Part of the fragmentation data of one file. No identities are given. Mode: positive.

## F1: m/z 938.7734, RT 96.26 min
other peaks [below 25%] | 875.7047; 597.4841; 493.3844; 595.4709; 697.4521; 558.2798; 231.1364; 615.4958; 683.2071; 119.0865; 258.1888; 359.1700; 929.5019; 467.3745; 100.1103; 521.4319; 163.1115
main peaks [above 25% of base peak] | 46.0658

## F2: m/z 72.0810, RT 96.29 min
other peaks [below 25%] | 72.0802; 41.0417; 55.9343; 56.0507; 55.9577; 44.2876; 44.2432; 44.3245; 44.0756; 41.0823; 63.4697
main peaks [above 25% of base peak] | 44.0502; 42.0342

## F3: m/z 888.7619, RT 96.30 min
other peaks [below 25%] | 888.7582; 853.7085; 184.0712; 825.6929; 829.6097; 86.1033; 705.5974; 349.3445; 635.4615; 47.0682; 161.1303; 605.4147; 100.1108; 323.2008; 597.5009; 335.1669; 117.9571
main peaks [above 25% of base peak] | 46.0657

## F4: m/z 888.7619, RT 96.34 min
other peaks [below 25%] | 888.7509; 74.0956; 825.7017; 853.7158; 481.8431; 317.2045; 829.6071; 45.0451; 599.4913; 293.2097; 590.1763; 473.1416; 315.1899; 47.0700; 71.0855; 353.1249; 544.4507
main peaks [above 25% of base peak] | 46.0656

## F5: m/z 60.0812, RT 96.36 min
other peaks [below 25%] | 60.0810; 45.0578; 42.0348; 43.0175; 43.0406
main peaks [above 25% of base peak] | 44.0500

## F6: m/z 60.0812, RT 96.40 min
other peaks [below 25%] | 43.0180; 43.0301; 42.0343; 45.0586
main peaks [above 25% of base peak] | 44.0505; 60.0812

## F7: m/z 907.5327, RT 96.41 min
other peaks [below 25%] | 283.0180; 647.4951; 748.6148; 625.5137; 872.7287; 577.5129; 492.3709; 747.6100; 616.4997; 615.4975; 277.2133; 873.6867; 590.4807; 576.5106; 627.5199; 161.1314; 621.2967
main peaks [above 25% of base peak] | 907.5270

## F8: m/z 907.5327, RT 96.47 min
other peaks [below 25%] | 283.0172; 647.5007; 748.6102; 625.5197; 339.2860; 577.5153; 616.4977; 615.4920; 872.7372; 648.4959; 133.0996; 278.2202; 578.5095; 95.0846; 576.5050; 184.0696; 492.3711
main peaks [above 25% of base peak] | 907.5274

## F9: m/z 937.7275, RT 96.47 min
other peaks [below 25%] | 655.4933; 218.9132; 571.4714; 337.2693; 74.0968; 173.0961; 161.1313; 277.2172; 160.1300; 875.7153; 201.1558; 666.5119; 287.2311; 318.2055; 920.7172; 126.0878
main peaks [above 25% of base peak] | 937.7339; 46.0661

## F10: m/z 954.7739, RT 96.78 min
other peaks [below 25%] | 639.5029; 637.4832; 86.0944; 533.4116; 88.1112; 919.7277; 901.7122; 901.7391; 83.0597; 602.5165; 615.4559; 339.2939; 543.3610; 269.2226; 197.1326; 681.5826; 226.9514
main peaks [above 25% of base peak] | 46.0657

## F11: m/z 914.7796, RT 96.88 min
other peaks [below 25%] | 914.7687; 851.7137; 635.4598; 74.0966; 879.7227; 81.0701; 571.4631; 650.6641; 64.9781; 317.2082; 597.4927; 575.4978; 272.2134; 189.1653; 780.5547; 361.1601; 101.1159
main peaks [above 25% of base peak] | 46.0657

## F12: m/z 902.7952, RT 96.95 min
other peaks [below 25%] | 626.5198; 604.5413; 843.6217; 885.7890; 602.5165; 867.6892; 575.5046; 629.5411; 339.2828; 309.2205; 606.5521; 849.6832; 853.7158; 91.0546
main peaks [above 25% of base peak] | 603.5344; 605.5507; 625.5175; 601.5164

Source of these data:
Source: Homo sapiens
MS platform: 6545 Q-TOF LC/MS
Dataset: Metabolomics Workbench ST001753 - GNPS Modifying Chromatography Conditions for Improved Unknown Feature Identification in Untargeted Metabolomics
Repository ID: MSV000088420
